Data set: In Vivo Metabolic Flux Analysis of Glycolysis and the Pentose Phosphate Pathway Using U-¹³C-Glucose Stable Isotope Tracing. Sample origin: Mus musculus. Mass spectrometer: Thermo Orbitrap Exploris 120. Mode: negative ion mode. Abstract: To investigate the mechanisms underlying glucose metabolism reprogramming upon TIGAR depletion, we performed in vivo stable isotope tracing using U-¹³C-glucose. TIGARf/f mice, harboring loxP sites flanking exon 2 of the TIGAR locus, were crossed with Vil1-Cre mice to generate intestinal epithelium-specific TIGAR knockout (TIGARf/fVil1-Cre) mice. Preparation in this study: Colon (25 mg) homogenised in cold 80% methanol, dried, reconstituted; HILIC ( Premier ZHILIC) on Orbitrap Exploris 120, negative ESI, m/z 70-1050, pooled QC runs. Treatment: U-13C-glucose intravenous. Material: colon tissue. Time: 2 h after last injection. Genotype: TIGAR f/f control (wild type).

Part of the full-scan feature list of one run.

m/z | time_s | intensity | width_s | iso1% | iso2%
117.9287 | 217 | 5.7e5 | 2 | - | -
240.8707 | 217 | 3.2e5 | 5 | - | -
203.0231 | 218 | 7.6e5 | 5 | 9 | -
98.9491 | 218 | 2.7e5 | 13 | - | -
136.8917 | 218 | 9.0e5 | 2 | - | -
202.0263 | 218 | 6.6e5 | 10 | - | -
376.9875 | 218 | 2.5e5 | 6 | - | -
217.0030 | 218 | 9.6e5 | 9 | - | -
117.9287 | 218 | 7.8e5 | 1 | 7 | -
114.9341 | 218 | 3.7e5 | 2 | - | -
377.9850 | 218 | 2.7e5 | 6 | - | -
194.9059 | 219 | 1.9e6 | 3 | - | -
159.9392 | 219 | 3.4e5 | 6 | - | -
114.9493 | 219 | 3.2e5 | 5 | - | -
265.1479 | 219 | 2.9e5 | 5 | - | -
190.9860 | 219 | 2.7e5 | 7 | - | -
195.9059 | 219 | 2.7e5 | 3 | 11 | -
158.9391 | 219 | 2.1e6 | 6 | 3 | 19
191.9838 | 219 | 7.3e5 | 8 | - | -
142.9986 | 219 | 3.8e5 | 1 | - | -
129.0194 | 219 | 5.1e5 | 2 | - | -
441.2031 | 219 | 4.0e5 | 7 | - | -
110.9853 | 219 | 3.4e5 | 2 | - | -
300.0395 | 219 | 2.7e5 | 3 | - | -
85.0043 | 220 | 3.2e5 | 4 | - | -
132.9464 | 220 | 3.1e5 | 6 | - | -
141.0170 | 220 | 2.0e6 | 5 | 5 | -
112.0517 | 220 | 5.7e5 | 5 | - | -
204.1241 | 220 | 4.6e5 | 1 | - | -
134.0472 | 220 | 4.0e5 | 8 | - | -
119.0170 | 220 | 3.7e5 | 1 | - | -
396.2180 | 220 | 3.6e5 | 2 | 25 | -
91.0311 | 220 | 2.6e5 | 4 | - | -
208.1191 | 220 | 1.6e6 | 1 | 8 | -
238.9939 | 221 | 4.4e5 | 9 | - | -
434.9479 | 221 | 5.7e5 | 9 | - | -
92.0345 | 222 | 7.5e5 | 3 | - | -
142.9752 | 222 | 3.2e5 | 6 | - | -
747.8545 | 222 | 9.0e5 | 4 | - | -
356.9411 | 222 | 8.8e5 | 4 | 9 | -
588.8340 | 222 | 5.6e5 | 9 | - | -
310.9344 | 222 | 4.4e5 | 8 | - | -
82.7619 | 222 | 4.1e5 | 2 | - | -
328.9005 | 222 | 2.6e5 | 5 | - | -
943.8084 | 223 | 3.9e5 | 3 | - | -
940.8065 | 223 | 2.4e6 | 4 | 24 | 64
552.8945 | 223 | 8.8e5 | 4 | 17 | -
71.8755 | 223 | 7.7e5 | 4 | - | -
944.8033 | 223 | 4.8e5 | 3 | - | -
72.0975 | 223 | 3.2e5 | 3 | - | -
590.8319 | 223 | 2.8e5 | 8 | - | -
398.9772 | 223 | 2.6e5 | 8 | - | -
338.9291 | 223 | 2.5e5 | 5 | - | -
650.8716 | 223 | 1.3e6 | 3 | 18 | -
748.8490 | 223 | 9.8e5 | 3 | 23 | -
454.9176 | 223 | 8.7e5 | 4 | - | -
1038.7834 | 223 | 8.7e5 | 3 | 46 | 82
1042.7806 | 223 | 2.5e5 | 3 | - | -
784.7880 | 223 | 7.1e5 | 8 | 20 | 67
506.8882 | 223 | 3.4e5 | 6 | - | -
725.8589 | 223 | 3.3e5 | 6 | 59 | 41
529.9046 | 224 | 1.9e6 | 8 | 19 | 22
202.0788 | 224 | 1.7e6 | 5 | 15 | -
843.8331 | 224 | 9.8e5 | 4 | - | -
203.0866 | 224 | 9.2e5 | 4 | - | -
494.9565 | 224 | 9.0e5 | 7 | 23 | 31
396.9794 | 224 | 9.0e5 | 8 | 20 | -
686.8109 | 224 | 7.9e5 | 8 | 19 | 47
528.9068 | 224 | 7.5e5 | 8 | - | -
332.9529 | 224 | 5.7e5 | 11 | - | -
430.9298 | 224 | 4.9e5 | 8 | - | -
408.9113 | 224 | 4.4e5 | 7 | - | -
431.9275 | 224 | 1.5e6 | 9 | 12 | 18
333.9507 | 224 | 1.2e6 | 11 | - | -
882.7648 | 224 | 6.2e5 | 7 | 26 | 63
980.7415 | 224 | 4.8e5 | 6 | 37 | -
604.8654 | 224 | 2.5e5 | 9 | - | -
532.9249 | 224 | 3.7e5 | 8 | - | -
299.0025 | 225 | 9.6e5 | 9 | 12 | 28
630.9019 | 225 | 3.4e5 | 8 | - | -
191.9838 | 225 | 5.4e5 | 3 | - | -
627.8816 | 225 | 3.3e5 | 7 | - | -
982.7404 | 225 | 3.2e5 | 6 | - | -
92.0344 | 226 | 5.0e5 | 1 | - | -
88.0404 | 226 | 4.3e5 | 8 | - | -
223.0823 | 226 | 3.7e5 | 2 | 11 | -
336.9710 | 227 | 7.9e5 | 9 | - | -
168.9893 | 227 | 4.1e5 | 32 | - | -
204.1241 | 227 | 3.3e5 | 2 | 17 | -
141.0169 | 227 | 2.1e6 | 2 | - | -
158.9391 | 227 | 4.1e5 | 2 | - | -
88.0404 | 228 | 8.9e5 | 4 | - | -
396.2180 | 229 | 3.3e5 | 12 | - | -
221.0307 | 229 | 2.6e5 | 4 | - | -
208.1190 | 230 | 1.9e6 | 5 | 10 | -
119.0170 | 230 | 4.0e5 | 5 | 6 | -
204.1241 | 230 | 4.8e5 | 6 | - | -
105.0193 | 230 | 3.4e5 | 2 | - | -
235.9788 | 230 | 2.8e5 | 19 | - | -
134.0472 | 230 | 3.7e5 | 9 | - | -
211.0823 | 230 | 2.8e5 | 2 | - | -
236.9713 | 231 | 1.9e6 | 18 | - | -
116.9286 | 231 | 1.2e6 | 3 | - | -
236.9768 | 231 | 4.5e5 | 18 | - | -
190.9860 | 231 | 2.8e5 | 9 | - | -
102.0561 | 232 | 3.6e5 | 3 | - | -
201.1245 | 232 | 2.6e5 | 4 | - | -
117.9287 | 233 | 3.1e5 | 3 | - | -
238.9688 | 233 | 3.1e5 | 19 | - | -
242.0435 | 233 | 7.7e5 | 3 | 8 | -
173.0568 | 233 | 6.3e5 | 3 | - | -
85.0043 | 233 | 2.7e5 | 14 | - | -
166.0292 | 234 | 8.2e5 | 1 | 4 | -
191.9838 | 234 | 7.8e5 | 16 | - | -
117.9287 | 234 | 5.2e5 | 1 | - | -
87.0087 | 234 | 4.1e5 | 3 | - | -
114.9493 | 235 | 3.6e5 | 4 | - | -
98.9491 | 235 | 2.6e5 | 12 | - | -
166.0292 | 235 | 9.0e5 | 2 | 4 | -
194.9059 | 235 | 1.7e6 | 3 | - | -
87.0087 | 235 | 5.5e5 | 1 | - | -
441.2031 | 235 | 4.4e5 | 19 | - | -
236.9529 | 235 | 4.0e5 | 2 | - | -
117.9287 | 236 | 7.4e5 | 3 | - | -
108.0294 | 236 | 4.6e5 | 4 | - | -
114.9493 | 236 | 4.4e5 | 1 | - | -
350.1093 | 236 | 1.1e6 | 6 | 20 | 9
92.0345 | 236 | 6.3e5 | 10 | - | -
87.0087 | 236 | 6.1e5 | 1 | 8 | -
105.0193 | 237 | 2.2e6 | 5 | - | -
300.0395 | 237 | 1.4e6 | 3 | 9 | 6
129.0194 | 237 | 1.1e6 | 9 | 7 | -
108.0294 | 237 | 6.4e5 | 2 | - | -
190.9860 | 237 | 3.2e5 | 6 | - | -
142.9986 | 237 | 7.5e5 | 1 | 6 | -
145.0143 | 237 | 6.0e5 | 2 | - | -
173.0092 | 237 | 5.1e5 | 5 | 8 | -
139.0513 | 237 | 4.3e5 | 1 | - | -
103.0037 | 237 | 4.2e5 | 4 | - | -
146.0823 | 238 | 1.2e6 | 3 | 7 | -
142.9987 | 238 | 6.1e5 | 2 | 8 | -
92.0345 | 238 | 5.9e5 | 8 | - | -
191.0197 | 238 | 4.5e5 | 5 | - | -
220.1191 | 238 | 3.3e5 | 3 | 10 | -
179.0561 | 238 | 2.0e6 | 4 | 8 | 1
183.0663 | 238 | 7.9e5 | 2 | 11 | 26
168.9894 | 238 | 3.7e5 | 7 | - | -
182.0571 | 238 | 2.9e5 | 2 | - | -
72.9931 | 238 | 2.6e5 | 3 | - | -
124.0074 | 238 | 1.4e6 | 1 | - | -
160.9355 | 238 | 5.2e5 | 7 | - | -
149.0455 | 238 | 4.2e5 | 3 | 9 | -
99.0088 | 238 | 3.3e5 | 6 | - | -
168.0244 | 239 | 1.6e6 | 1 | - | -
117.9287 | 239 | 9.0e5 | 2 | 9 | -
130.0510 | 239 | 6.4e5 | 3 | 8 | -
160.9362 | 239 | 5.3e5 | 1 | - | -
159.9392 | 239 | 5.1e5 | 9 | - | -
166.0132 | 239 | 3.7e5 | 1 | - | -
134.8946 | 239 | 2.8e5 | 1 | - | -
114.9341 | 239 | 4.3e5 | 7 | - | -
126.0032 | 239 | 3.5e5 | 1 | - | -
190.9860 | 239 | 2.9e5 | 2 | - | -
221.9844 | 240 | 2.6e5 | 2 | - | -
195.9058 | 240 | 4.6e5 | 2 | - | -
335.0495 | 240 | 1.4e6 | 2 | 22 | -
168.0181 | 240 | 5.2e5 | 3 | 16 | -
384.9300 | 240 | 3.3e5 | 1 | - | -
79.9573 | 241 | 2.0e6 | 1 | - | -
245.0125 | 241 | 1.6e6 | 3 | 9 | 4
114.9493 | 241 | 5.5e5 | 6 | - | -
819.8691 | 241 | 4.5e5 | 1 | - | -
266.0190 | 241 | 3.6e5 | 4 | - | -
300.9672 | 241 | 3.1e5 | 4 | - | -
592.9270 | 241 | 8.3e5 | 1 | - | -
223.9326 | 241 | 8.0e5 | 1 | - | -
593.9247 | 241 | 6.4e5 | 1 | - | -
396.0061 | 241 | 6.1e5 | 3 | 19 | 25
594.9227 | 241 | 5.2e5 | 1 | 36 | 24
341.9162 | 241 | 4.3e5 | 2 | - | -
574.9634 | 241 | 3.3e5 | 1 | - | -
364.9627 | 241 | 3.2e5 | 3 | - | -
237.8712 | 241 | 3.1e5 | 3 | - | -
290.9450 | 241 | 2.8e5 | 3 | - | -
261.9422 | 241 | 2.7e5 | 3 | - | -
267.9464 | 241 | 1.3e6 | 2 | 15 | -
165.0054 | 241 | 8.1e5 | 2 | 11 | -
71.0138 | 241 | 8.0e5 | 6 | 6 | -
264.9519 | 241 | 6.6e5 | 2 | - | -
249.9358 | 241 | 4.9e5 | 2 | 20 | -
411.9926 | 241 | 4.4e5 | 4 | - | -
240.8707 | 241 | 4.1e5 | 5 | - | -
912.0513 | 241 | 2.8e5 | 2 | 29 | 47
246.9413 | 241 | 2.8e5 | 2 | - | -
662.0222 | 241 | 2.5e5 | 3 | - | -
125.0107 | 241 | 2.4e6 | 2 | - | -
243.9317 | 241 | 8.0e5 | 2 | - | -
787.0366 | 241 | 4.9e5 | 2 | 33 | 42
238.8701 | 241 | 2.9e5 | 4 | - | -
430.9541 | 242 | 1.7e6 | 3 | - | -
